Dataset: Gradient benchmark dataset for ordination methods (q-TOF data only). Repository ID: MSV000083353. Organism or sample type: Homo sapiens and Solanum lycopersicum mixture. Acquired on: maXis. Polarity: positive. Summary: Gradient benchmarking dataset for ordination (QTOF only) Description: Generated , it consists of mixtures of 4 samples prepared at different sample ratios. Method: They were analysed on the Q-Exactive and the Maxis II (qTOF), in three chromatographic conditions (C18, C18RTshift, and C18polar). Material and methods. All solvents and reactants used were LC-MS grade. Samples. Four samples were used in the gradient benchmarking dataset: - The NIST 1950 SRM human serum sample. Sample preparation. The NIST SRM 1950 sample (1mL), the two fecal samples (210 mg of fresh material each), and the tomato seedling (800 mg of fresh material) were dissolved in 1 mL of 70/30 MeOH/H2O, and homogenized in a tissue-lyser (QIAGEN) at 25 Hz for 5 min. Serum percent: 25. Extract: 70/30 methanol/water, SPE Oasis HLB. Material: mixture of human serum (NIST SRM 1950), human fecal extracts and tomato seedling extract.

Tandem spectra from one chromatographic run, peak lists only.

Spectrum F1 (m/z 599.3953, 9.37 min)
95.0836:16 109.0996:13 113.0590:12 119.0833:12 121.0993:12 133.1009:11 135.1156:12 181.0505:16 183.0312:17 187.0249:17 195.0331:11 195.0675:13 197.0468:15 199.0248:12 201.0388:13 209.0484:12 213.0426:12 223.0626:11 269.0324:14 283.0477:17 285.2574:15 297.0627:12 303.2678:45 321.2781:100 322.2827:23 335.1863:15 339.1096:14 349.2024:15 374.2015:14 375.1962:31 376.2010:11 377.1978:11 395.2089:21 437.2177:53 438.2231:24 439.2172:22

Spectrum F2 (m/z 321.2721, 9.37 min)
79.0523:21 81.0684:30 91.0527:54 92.0545:8 93.0676:47 95.0476:32 95.0847:100 96.0866:12 97.0635:9 105.0684:35 106.0700:8 107.0836:54 109.0633:12 109.0992:48 113.0560:24 117.0677:12 119.0832:42 121.0643:11 121.1010:33 123.0770:12 123.1166:27 131.0838:42 133.0995:25 135.1141:23 136.1204:8 145.1003:39 147.1150:33 149.1308:14 159.1165:25 161.1320:9 163.1459:14 167.1103:8 173.1304:13 187.1484:9 303.2688:16 321.2734:12

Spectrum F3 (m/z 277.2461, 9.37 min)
91.0538:7 93.0690:4 95.0475:100 96.0502:10 105.0673:6 109.0630:4 109.0971:3

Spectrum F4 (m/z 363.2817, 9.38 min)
91.0528:28 93.0690:37 95.0466:9 95.0842:28 97.0642:12 97.0999:9 105.0680:44 107.0838:24 109.1007:27 117.0693:25 119.0839:29 121.0988:100 122.1031:9 123.0775:18 129.0677:9 131.0844:69 132.0897:13 133.0996:45 135.0790:14 135.1152:37 137.0925:20 145.1006:78 147.1173:21 149.1300:11 159.1160:61 160.1196:10 161.1335:8 163.1474:10 173.1326:31 175.1469:8 187.1478:24 201.1647:8 247.2425:32 285.2561:61 286.2585:11 303.2674:17

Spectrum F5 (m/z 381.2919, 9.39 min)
81.0313:11 81.0684:11 91.0526:27 93.0686:41 95.0470:10 95.0841:55 105.0681:38 107.0840:34 109.1002:48 113.0580:42 117.0685:24 119.0836:38 121.0999:100 122.1034:10 123.0778:11 123.1147:15 131.0842:47 133.1002:43 135.0783:16 135.1154:50 137.0954:12 145.0998:57 147.1151:37 149.1320:19 159.1157:34 161.1326:15 173.1322:37 175.1465:12 177.1632:12 187.1468:19 189.1629:11 203.1770:11 247.2401:32 285.2569:53 303.2676:31 321.2782:28

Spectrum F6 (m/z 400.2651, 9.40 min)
91.0537:9 93.0692:9 95.0842:26 98.9744:27 105.0686:10 107.0846:12 109.1006:23 113.0584:17 119.0833:15 121.0986:17 123.0786:9 125.0193:11 131.0815:15 133.1004:18 134.9967:11 135.1155:9 137.0944:8 145.0991:10 147.1141:8 159.1129:15 177.0081:9 189.1187:16 191.0217:8 203.1778:9 210.1268:24 219.0180:8 303.2677:25 317.2205:10 321.2784:73 322.2791:13 335.2248:24 359.2251:100 360.2274:24 363.2192:14 377.2357:66 378.2385:22

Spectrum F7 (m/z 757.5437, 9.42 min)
184.0715:5 377.2661:26 378.2691:5 403.2806:100 404.2858:25 405.2862:3

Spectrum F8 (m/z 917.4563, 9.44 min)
171.1472:8 297.0531:8 303.2618:11 335.1880:8 358.1904:7 359.2241:13 361.1891:8 364.1889:7 376.1932:7 377.2323:10 401.2315:15 402.2407:10 403.2848:23 404.2872:24 417.1433:22 418.1446:9 419.2456:11 437.2198:30 439.2108:18 449.1302:20 453.1619:15 459.1578:8 467.1052:7 501.1709:14 502.1549:8 515.1277:14 517.1776:8 519.1718:100 520.1721:58 521.1729:7 533.1441:16 535.3033:42 536.3159:24 537.1948:8 537.2555:7 539.1406:8

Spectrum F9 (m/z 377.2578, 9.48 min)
95.0477:16 105.0607:6 108.0906:9 109.1062:7 113.0298:7 113.0586:100 119.0836:7 123.0811:12 123.1209:7 125.0183:25 157.0224:7 161.1309:8 172.9902:6 173.0086:7 189.0070:7 201.0051:6 215.0173:7 225.0394:10 263.2397:11 295.2619:49 296.2641:8 333.9529:7 351.2085:7

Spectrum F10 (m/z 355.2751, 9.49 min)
95.0471:45 113.0579:100 114.0637:7 119.0846:4 121.0992:3 277.2515:35 278.2550:8 295.2619:15

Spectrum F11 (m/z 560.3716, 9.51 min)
95.0472:11 113.0579:16 114.0624:3 169.0165:5 171.0310:3 173.0093:13 175.0060:4 181.0511:4 183.0061:4 183.0309:17 185.0267:6 187.0296:8 189.0216:3 195.0670:3 197.0474:21 199.0430:9 201.0407:7 209.0820:14 211.0667:5 277.2519:100 278.2545:19 295.2627:23 296.2684:5 309.1725:7 311.1678:4 367.1925:5 381.1913:6 383.2023:4 385.2005:4 387.1986:3 409.2005:3 411.2037:7 412.2075:4 413.1952:4 429.2148:3

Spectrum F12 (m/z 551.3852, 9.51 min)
95.0464:9 98.9739:9 109.0990:15 113.0573:51 116.9798:9 177.0066:14 185.1267:8 191.0190:8 197.1241:14 201.0058:24 206.1250:72 215.1313:51 219.0186:36 224.1320:14 248.1344:17 257.1440:17 277.2523:28 278.2554:7 279.1088:9 291.1660:8 295.2630:39 296.2675:13 333.2099:15 334.2200:8 351.2194:100 352.2239:29 353.2253:8 369.2319:66 370.2395:11 374.2606:51 374.7541:11 392.2391:8 393.2303:33 411.2394:9 453.2537:22 454.2536:7

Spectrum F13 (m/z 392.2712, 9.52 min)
95.0846:4 108.0432:16 110.0579:7 136.0382:100 137.0423:6 138.0535:4 154.0481:7 164.0332:3 234.1141:3 239.2355:4 348.2885:4 374.2685:17

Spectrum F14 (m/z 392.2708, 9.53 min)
108.0430:18 110.0591:12 136.0380:100 137.0410:6 138.0523:4 154.0489:9 164.0336:3 220.0970:3 239.2371:3 348.2905:4 374.2682:16 375.2700:3

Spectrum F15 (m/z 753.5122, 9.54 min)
125.0198:4 377.2655:100 378.2691:25 379.2731:4 399.2501:63 400.2537:15 403.2815:11

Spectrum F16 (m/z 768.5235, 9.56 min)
136.0371:5 374.2672:5 377.2636:22 378.2708:7 392.2787:100 393.2814:23 395.2757:3

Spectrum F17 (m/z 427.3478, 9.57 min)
95.0836:18 105.0680:16 107.0858:38 109.0991:16 119.0852:32 121.1000:20 123.1156:14 133.0997:55 135.1149:22 145.1014:36 147.1178:32 149.1327:24 159.1162:44 161.1313:47 163.1469:15 173.1307:40 175.1473:67 176.1508:15 177.1601:51 185.1352:14 187.1456:48 189.1625:95 193.1586:17 199.1469:16 201.1619:100 202.1640:17 203.1785:30 207.1743:25 215.1780:64 216.1818:15 227.1794:13 241.1941:14 243.2096:15 255.2122:14 409.3447:40 410.3479:12

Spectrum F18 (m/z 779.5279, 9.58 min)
184.0723:6 392.2780:9 399.2505:64 400.2513:21 401.2578:5 403.2804:100 404.2835:26 405.2915:5

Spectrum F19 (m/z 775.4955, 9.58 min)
184.0697:5 377.2654:8 378.2629:6 392.2790:19 395.2747:35 396.2311:3 396.2794:8 397.1860:5 399.2485:100 400.2536:21 401.2600:8 403.2813:84 404.2793:6 405.3006:6 421.2947:4

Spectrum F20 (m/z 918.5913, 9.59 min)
227.1409:3 236.0888:3 319.2424:7 337.2517:29 338.2571:9 357.2777:5 490.2945:100 491.2968:31 492.3061:8 508.3062:10 509.3070:3 526.3145:7 846.5626:4 847.5876:4

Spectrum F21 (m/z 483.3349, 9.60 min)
137.0810:19 159.1167:25 165.1090:17 177.1626:19 201.1613:34 207.1807:16 215.1811:18 426.2092:17 465.3376:100 466.3313:34 481.2492:18 481.3215:22 481.3637:23

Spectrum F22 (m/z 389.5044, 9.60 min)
95.0869:4 105.0688:4 108.0433:22 110.0579:12 136.0366:100 138.0523:3 149.0999:4 154.0473:9 187.0283:3 192.0792:3 220.1031:5 231.0844:3 251.0496:3 348.2928:8 374.2679:11

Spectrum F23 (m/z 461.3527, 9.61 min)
137.0939:4 149.0635:3 149.0942:100 150.0970:9 163.1084:4 165.0892:35 177.0896:6 191.1038:6 201.1246:3 203.1057:10 205.1225:12 219.1346:7 427.3636:7

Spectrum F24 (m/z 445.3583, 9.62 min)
93.0691:3 95.0840:5 107.0871:4 109.1012:4 121.0999:8 137.0967:4 149.0948:100 149.1267:4 150.1002:17 151.0752:25 161.0976:3 163.1105:4 165.0904:59 166.0924:11 175.1121:6 177.0901:11 177.1242:6 189.0912:5 191.1051:18 203.1061:11 205.1236:26 206.1238:5 207.1026:5 217.1222:4 231.1362:6 234.1542:3 245.1524:3 427.3432:3 429.3405:8

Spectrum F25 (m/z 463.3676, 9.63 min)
137.0951:3 149.0940:21 150.1000:3 163.1108:9 165.0901:100 166.0944:11 175.1122:5 177.0898:14 179.1050:4 189.0884:5 189.1258:6 191.1060:21 203.1067:11 203.1424:5 205.1207:27 206.1236:4 217.1198:7 219.1374:11 231.1380:11 233.1529:4 427.3552:12 428.3601:5

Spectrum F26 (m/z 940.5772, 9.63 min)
122.0665:47 231.1467:53 391.1900:46 485.3593:100 545.1873:53 548.2775:46 557.2706:48

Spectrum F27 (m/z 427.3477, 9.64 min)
109.1009:3 137.0943:7 149.0951:12 163.1107:8 165.0903:100 166.0926:8 173.0949:3 175.1105:4 177.0905:16 177.1249:4 187.1117:4 189.0901:6 191.1058:16 201.1261:4 203.1064:12 205.1217:18 217.1200:4 219.1383:6 231.1369:5

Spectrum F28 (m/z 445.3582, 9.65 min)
137.0941:7 139.0739:3 149.0954:21 150.0998:4 159.1167:4 163.1122:10 165.0901:100 166.0928:10 175.1107:8 177.0900:16 177.1294:3 179.1074:5 187.1090:4 189.0919:4 189.1255:7 191.1049:21 199.1134:4 201.1266:4 203.1057:17 205.1211:30 206.1258:5 213.1286:3 217.1179:5 219.1398:8 231.1366:10 427.3549:4

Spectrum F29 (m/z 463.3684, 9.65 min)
137.0956:4 149.0947:12 163.1109:9 165.0899:100 166.0936:10 175.1116:7 177.0905:16 179.1055:3 187.1102:3 189.0910:5 189.1267:4 191.1052:15 201.1266:4 203.1052:13 203.1405:5 205.1220:25 206.1240:4 217.1232:5 219.1376:8 231.1370:9 233.1520:3 345.2790:3 427.3557:11 428.3586:3

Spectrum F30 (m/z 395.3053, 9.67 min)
93.0696:43 111.0790:41 131.0001:60 136.0365:100 137.0432:46 145.1012:65 175.1497:61 187.1458:50 201.1624:45 237.1115:36 325.1974:57 349.3063:35 360.1823:40 392.2659:36 393.2146:40 393.2820:53

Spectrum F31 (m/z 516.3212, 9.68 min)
132.0422:9 134.0587:33 135.0635:5 144.0526:3 160.0380:55 161.0405:8 178.0497:100 179.0533:8 196.0608:15 238.0699:51 239.0706:6

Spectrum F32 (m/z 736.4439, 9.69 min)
162.0213:29 165.0904:71 166.0939:8 170.0254:4 179.0474:82 180.0476:9 184.0743:5 189.0302:3 233.0584:29 245.0595:5 290.0841:3 291.0627:6 308.0906:100 309.0934:14 310.0891:5 377.2583:8 381.2942:11 428.3644:5 429.3728:3

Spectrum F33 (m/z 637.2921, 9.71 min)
147.1142:10 177.0508:4 189.1642:4 239.0460:10 260.9951:4 295.1078:5 337.0229:54 338.0264:6 393.0858:62 394.0893:6 469.1156:12 525.1789:48 526.1837:12 527.1880:3 581.2435:100 582.2449:35 583.2499:8

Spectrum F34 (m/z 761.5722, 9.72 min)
184.0726:17 381.2969:50 382.3006:12 403.2811:100 404.2840:29 405.2886:4

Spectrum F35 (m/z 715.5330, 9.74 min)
177.0545:4 335.2550:100 336.2581:22 403.2815:23 404.2828:4

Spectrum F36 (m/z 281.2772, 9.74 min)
95.0834:12 109.0987:16 125.0959:5 134.0959:100 135.0959:9 144.9857:5 179.0130:6 183.0018:5 183.0342:7 210.1269:12 211.1343:10

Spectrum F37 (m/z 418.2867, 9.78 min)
95.0840:6 108.0428:16 109.0991:7 110.0577:11 111.0773:5 121.0971:5 134.0231:4 135.1165:5 136.0377:100 137.0421:10 152.0331:37 154.0493:22 180.0290:13 190.0482:7 192.0652:4 204.0676:10 218.0819:18 222.0763:6 232.0968:12 234.1087:4 236.0895:6 246.1098:13 247.1194:4 247.2395:6 250.1104:6 260.1266:11 264.1217:8 265.2504:5 274.1434:5 288.1626:4 292.1557:9 306.1686:5 334.2011:7 362.2312:6 382.2749:5 400.2858:9

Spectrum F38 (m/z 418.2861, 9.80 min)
95.0838:4 108.0426:13 109.0980:6 110.0582:6 121.0988:5 123.1145:3 134.0225:6 135.1164:5 136.0379:100 137.0406:6 138.0536:3 149.1321:3 152.0337:40 154.0490:21 164.0336:4 180.0280:9 190.0502:4 204.0646:14 218.0799:13 222.0767:7 232.0968:9 236.0922:9 246.1117:8 247.2396:4 250.1067:8 260.1270:8 264.1217:8 274.1427:5 278.1384:4 288.1576:5 292.1547:4 302.1740:3 306.1696:4 334.2016:4 400.2838:14 401.2881:3

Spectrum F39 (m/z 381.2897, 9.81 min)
79.0521:3 81.0322:6 91.0541:12 95.0483:53 95.0826:12 96.0495:6 97.0981:5 98.9757:4 107.0446:6 107.0826:5 109.0660:3 109.0992:7 113.0578:100 114.0626:6 116.9845:4 119.0829:4 120.0875:4 122.1021:4 123.0819:3 131.0794:3 133.0985:4 135.0782:6 135.1156:6 159.1170:4 173.1283:4 181.1216:3 202.1657:3 207.1749:3 303.2624:5 304.2751:3 321.2761:12 322.2888:3 337.3017:3 379.1906:3

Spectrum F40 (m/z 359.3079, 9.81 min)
81.0679:17 91.0539:4 93.0694:10 95.0839:100 96.0875:10 97.0982:10 103.0399:4 107.0864:5 109.1001:81 110.1007:3 111.1155:5 123.1159:23 124.1140:3 137.1304:7 193.1903:4 264.2773:3 281.2865:10
